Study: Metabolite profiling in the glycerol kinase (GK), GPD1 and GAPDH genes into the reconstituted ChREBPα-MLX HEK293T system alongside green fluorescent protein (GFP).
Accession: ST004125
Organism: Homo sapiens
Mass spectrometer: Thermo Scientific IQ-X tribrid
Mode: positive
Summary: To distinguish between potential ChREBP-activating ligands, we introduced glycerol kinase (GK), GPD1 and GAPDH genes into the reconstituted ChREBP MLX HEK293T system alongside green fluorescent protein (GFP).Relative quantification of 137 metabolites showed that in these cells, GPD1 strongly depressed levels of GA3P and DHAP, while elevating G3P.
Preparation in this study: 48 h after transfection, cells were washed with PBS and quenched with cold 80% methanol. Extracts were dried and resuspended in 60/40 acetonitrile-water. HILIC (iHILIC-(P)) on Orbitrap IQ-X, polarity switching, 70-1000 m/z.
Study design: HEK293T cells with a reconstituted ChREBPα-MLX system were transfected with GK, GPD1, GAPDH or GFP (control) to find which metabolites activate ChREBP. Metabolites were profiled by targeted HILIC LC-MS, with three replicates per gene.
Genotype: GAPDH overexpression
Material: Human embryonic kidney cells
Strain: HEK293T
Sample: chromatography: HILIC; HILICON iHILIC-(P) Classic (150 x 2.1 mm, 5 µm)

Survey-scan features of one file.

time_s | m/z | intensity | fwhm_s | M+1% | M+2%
109 | 245.139 | 7.0e5 | 12 | - | -
110 | 183.102 | 3.3e6 | 7 | 10 | -
110 | 304.176 | 2.0e6 | 7 | 14 | -
110 | 241.144 | 1.9e6 | 9 | 12 | 20
110 | 355.064 | 1.4e6 | 6 | 20 | -
110 | 276.181 | 1.2e6 | 7 | - | -
110 | 155.107 | 1.2e6 | 12 | 8 | -
110 | 348.202 | 9.0e5 | 6 | 18 | -
112 | 703.575 | 2.4e6 | 6 | 41 | 10
112 | 115.075 | 2.0e6 | 13 | 5 | -
112 | 701.560 | 1.5e6 | 6 | 45 | -
112 | 185.081 | 1.4e6 | 6 | - | -
112 | 267.134 | 1.0e6 | 7 | - | -
112 | 209.139 | 1.0e6 | 4 | - | -
113 | 193.144 | 2.2e6 | 6 | - | -
113 | 438.299 | 1.8e6 | 7 | 22 | -
113 | 152.071 | 1.5e6 | 13 | - | -
113 | 260.167 | 1.1e6 | 9 | - | -
113 | 502.293 | 9.5e5 | 6 | 28 | -
113 | 482.325 | 8.6e5 | 7 | 28 | -
115 | 480.309 | 2.7e6 | 7 | 25 | -
116 | 388.255 | 1.6e6 | 6 | - | -
116 | 219.113 | 1.3e6 | 6 | - | -
116 | 358.208 | 1.0e6 | 7 | - | -
118 | 344.229 | 7.1e6 | 6 | 15 | -
118 | 454.294 | 1.3e6 | 7 | 25 | -
118 | 327.202 | 1.2e6 | 6 | - | -
118 | 292.176 | 1.1e6 | 9 | 14 | -
118 | 176.038 | 9.0e5 | 6 | - | -
118 | 192.069 | 7.1e5 | 6 | - | -
119 | 235.118 | 1.4e6 | 6 | - | -
119 | 270.155 | 1.0e6 | 6 | - | -
119 | 253.128 | 1.0e6 | 6 | - | -
121 | 300.202 | 1.5e7 | 6 | 13 | 2
121 | 283.175 | 1.0e7 | 6 | 12 | -
121 | 196.097 | 3.2e6 | 6 | - | -
121 | 434.340 | 8.1e5 | 6 | 28 | -
122 | 239.149 | 4.4e7 | 6 | 11 | 1
122 | 256.176 | 1.3e7 | 6 | 11 | -
122 | 524.371 | 3.4e6 | 7 | 31 | -
122 | 283.123 | 1.8e6 | 6 | 12 | -
122 | 480.346 | 1.6e6 | 6 | 28 | -
122 | 544.339 | 1.1e6 | 7 | 32 | -
124 | 522.356 | 1.5e7 | 7 | 29 | -
124 | 314.181 | 5.3e6 | 7 | 13 | -
124 | 297.155 | 2.0e6 | 7 | 13 | -
124 | 191.092 | 1.8e6 | 6 | - | -
124 | 510.392 | 8.9e5 | 6 | 28 | -
124 | 226.129 | 7.2e5 | 6 | - | -
125 | 508.376 | 1.1e6 | 7 | 28 | -
125 | 520.340 | 8.1e5 | 7 | 26 | -
125 | 372.311 | 7.4e5 | 7 | 21 | -
127 | 195.123 | 1.1e8 | 6 | 10 | 1
127 | 496.340 | 1.9e7 | 7 | 27 | 4
127 | 212.149 | 7.6e6 | 6 | - | -
127 | 133.086 | 6.1e6 | 6 | 6 | -
127 | 89.060 | 4.4e6 | 9 | - | -
127 | 148.043 | 3.3e6 | 8 | 4 | 4
127 | 177.112 | 2.9e6 | 6 | 8 | -
127 | 276.066 | 1.9e6 | 9 | 18 | -
127 | 217.105 | 1.2e6 | 6 | - | -
127 | 300.290 | 1.1e6 | 7 | 22 | -
127 | 233.079 | 8.5e5 | 6 | - | -
127 | 534.296 | 8.3e5 | 7 | 28 | -
127 | 107.070 | 7.8e5 | 6 | - | -
127 | 518.322 | 7.2e5 | 7 | 28 | 25
128 | 494.325 | 5.1e6 | 8 | 26 | -
128 | 482.361 | 5.0e6 | 6 | 28 | 5
128 | 138.091 | 4.9e6 | 6 | 8 | -
128 | 144.066 | 1.0e6 | 6 | - | -
130 | 468.309 | 3.7e6 | 6 | 23 | -
130 | 229.155 | 3.1e6 | 9 | 11 | -
131 | 253.128 | 9.3e6 | 6 | 11 | 1
131 | 270.155 | 5.9e6 | 6 | 10 | 2
131 | 326.208 | 9.8e5 | 8 | 17 | 4
131 | 134.081 | 7.4e5 | 5 | - | -
133 | 151.097 | 4.6e7 | 6 | 7 | 1
133 | 168.123 | 1.0e7 | 6 | 6 | 5
133 | 130.086 | 2.5e6 | 6 | 6 | -
133 | 267.145 | 1.3e6 | 5 | - | -
133 | 173.079 | 9.0e5 | 5 | - | -
133 | 189.053 | 7.6e5 | 5 | - | -
134 | 209.102 | 7.0e6 | 5 | - | -
136 | 124.087 | 7.4e5 | 9 | 7 | -
139 | 104.071 | 1.2e6 | 31 | - | -
139 | 171.149 | 1.2e6 | 84 | - | -
139 | 118.086 | 1.1e6 | 37 | - | -
153 | 123.055 | 2.4e7 | 11 | 0 | -
153 | 124.059 | 1.7e6 | 11 | 2 | -
154 | 298.097 | 1.2e7 | 22 | 12 | 4
159 | 168.066 | 6.7e6 | 14 | 8 | -
159 | 150.055 | 2.2e6 | 14 | 8 | -
164 | 209.102 | 5.1e6 | 16 | 10 | -
164 | 167.093 | 2.4e6 | 9 | 10 | 3
164 | 170.091 | 1.5e6 | 17 | 8 | -
165 | 174.076 | 2.4e6 | 37 | 10 | -
165 | 215.139 | 1.6e6 | 12 | 13 | -
170 | 170.081 | 1.5e8 | 9 | 10 | 1
170 | 152.071 | 1.0e7 | 9 | 8 | -
170 | 397.178 | 2.4e6 | 9 | 21 | 3
170 | 347.141 | 1.5e6 | 8 | 21 | -
170 | 260.186 | 1.3e6 | 25 | 14 | -
172 | 170.085 | 1.6e6 | 9 | 12 | 55
193 | 252.109 | 1.2e6 | 12 | 11 | 3
200 | 118.123 | 8.9e5 | 10 | 7 | -
205 | 246.170 | 3.4e7 | 22 | 14 | 1
213 | 220.118 | 6.4e7 | 38 | 10 | 1
213 | 242.100 | 3.4e6 | 41 | 9 | 2
213 | 202.108 | 1.2e6 | 57 | 10 | -
213 | 318.136 | 7.4e5 | 41 | 13 | -
215 | 134.118 | 5.3e6 | 6 | - | -
215 | 240.102 | 1.9e6 | 13 | 18 | -
221 | 134.118 | 1.0e7 | 10 | 7 | -
222 | 244.155 | 1.8e6 | 17 | 13 | -
224 | 104.071 | 1.2e6 | 61 | - | -
225 | 171.077 | 7.9e6 | 22 | 7 | -
228 | 342.171 | 8.8e5 | 13 | 23 | 2
229 | 268.104 | 1.4e6 | 10 | 11 | 2
229 | 112.051 | 1.3e6 | 10 | 5 | -
229 | 258.109 | 9.7e5 | 12 | 14 | -
232 | 198.088 | 2.5e7 | 4 | 9 | 1
232 | 165.076 | 1.6e6 | 17 | 6 | -
232 | 146.081 | 1.3e6 | 12 | - | -
232 | 156.066 | 1.2e6 | 6 | 8 | -
232 | 86.060 | 1.1e6 | 17 | 5 | -
232 | 114.055 | 8.9e5 | 4 | - | -
234 | 141.066 | 6.7e7 | 6 | 0 | -
234 | 142.069 | 4.8e6 | 6 | 6 | 4
235 | 232.154 | 1.1e8 | 15 | 13 | 1
235 | 136.062 | 6.3e6 | 12 | 5 | 2
235 | 180.102 | 1.2e6 | 10 | 12 | 96
238 | 215.139 | 5.0e6 | 8 | 11 | -
240 | 114.066 | 5.2e7 | 11 | 4 | -
240 | 227.125 | 6.6e6 | 8 | 8 | -
240 | 328.140 | 2.0e6 | 9 | 17 | 2
246 | 352.166 | 2.3e6 | 6 | 12 | -
246 | 203.103 | 1.1e6 | 8 | 8 | -
251 | 104.071 | 1.5e6 | 7 | 6 | -
251 | 515.161 | 1.0e6 | 10 | 20 | 15
252 | 477.205 | 7.2e6 | 12 | 19 | 9
252 | 277.062 | 6.6e6 | 24 | 7 | 9
252 | 261.088 | 2.8e6 | 12 | 8 | 4
254 | 166.073 | 2.8e6 | 10 | 6 | 1
254 | 171.113 | 2.5e6 | 19 | 8 | -
254 | 217.119 | 1.4e6 | 13 | - | -
255 | 104.071 | 1.7e6 | 16 | 5 | -
255 | 197.129 | 8.2e5 | 7 | 11 | -
256 | 228.099 | 1.3e7 | 50 | 8 | -
256 | 294.155 | 2.3e6 | 15 | 12 | 2
258 | 187.108 | 8.5e5 | 16 | 8 | -
261 | 158.118 | 2.7e7 | 12 | 9 | -
262 | 198.088 | 3.7e6 | 7 | 9 | -
262 | 257.054 | 3.1e6 | 7 | 9 | 7
262 | 241.080 | 1.9e6 | 7 | 9 | -
264 | 219.098 | 1.6e7 | 9 | 9 | 1
264 | 130.050 | 1.8e6 | 21 | 6 | -
264 | 202.071 | 1.1e6 | 9 | 10 | -
267 | 239.106 | 6.1e7 | 16 | 8 | 4
267 | 166.077 | 1.3e6 | 9 | - | -
268 | 218.139 | 1.4e8 | 12 | 11 | 1
270 | 166.086 | 2.6e8 | 10 | 11 | -
270 | 120.081 | 7.7e7 | 10 | 0 | -
270 | 121.084 | 6.2e6 | 10 | 3 | -
270 | 404.186 | 4.2e6 | 12 | 21 | 4
270 | 149.060 | 3.6e6 | 10 | 9 | -
270 | 131.049 | 2.0e6 | 10 | 14 | -
271 | 103.054 | 1.6e6 | 10 | 10 | -
271 | 218.151 | 1.1e6 | 12 | - | -
271 | 167.083 | 9.1e5 | 10 | - | -
274 | 141.066 | 5.5e6 | 27 | 7 | -
274 | 189.087 | 2.9e6 | 9 | 8 | -
274 | 123.055 | 7.5e5 | 10 | 9 | -
274 | 172.061 | 7.4e5 | 9 | - | -
276 | 229.155 | 1.2e6 | 10 | 10 | -
283 | 144.102 | 8.6e6 | 11 | 7 | -
283 | 178.086 | 7.5e6 | 9 | 10 | -
285 | 112.051 | 1.0e7 | 9 | 4 | 1
285 | 455.189 | 2.2e6 | 9 | 21 | 3
286 | 157.061 | 1.7e6 | 9 | 7 | -
286 | 200.128 | 8.3e5 | 12 | 11 | 8
288 | 76.076 | 1.5e6 | 8 | 3 | -
289 | 198.088 | 1.8e6 | 20 | 9 | -
289 | 104.071 | 1.7e6 | 20 | 4 | -
289 | 241.080 | 1.1e6 | 22 | 9 | -
291 | 106.086 | 3.5e6 | 8 | 4 | -
291 | 148.097 | 1.3e6 | 8 | 7 | -
291 | 276.181 | 1.1e6 | 8 | 13 | -
291 | 152.071 | 7.2e5 | 8 | 8 | -
293 | 194.048 | 1.2e6 | 14 | 6 | 4
294 | 130.086 | 2.5e6 | 8 | 5 | -
296 | 220.118 | 9.1e5 | 8 | 11 | -
297 | 86.097 | 3.2e7 | 5 | 10 | -
299 | 162.076 | 2.1e7 | 6 | 6 | 1
299 | 212.095 | 3.6e6 | 41 | 7 | -
300 | 132.102 | 1.8e8 | 9 | 0 | -
300 | 86.097 | 5.3e7 | 8 | 6 | -
300 | 133.105 | 1.3e7 | 9 | 3 | -
300 | 339.337 | 3.5e6 | 14 | 20 | 2
300 | 116.071 | 1.5e6 | 8 | 6 | -
303 | 118.088 | 1.8e6 | 15 | - | -
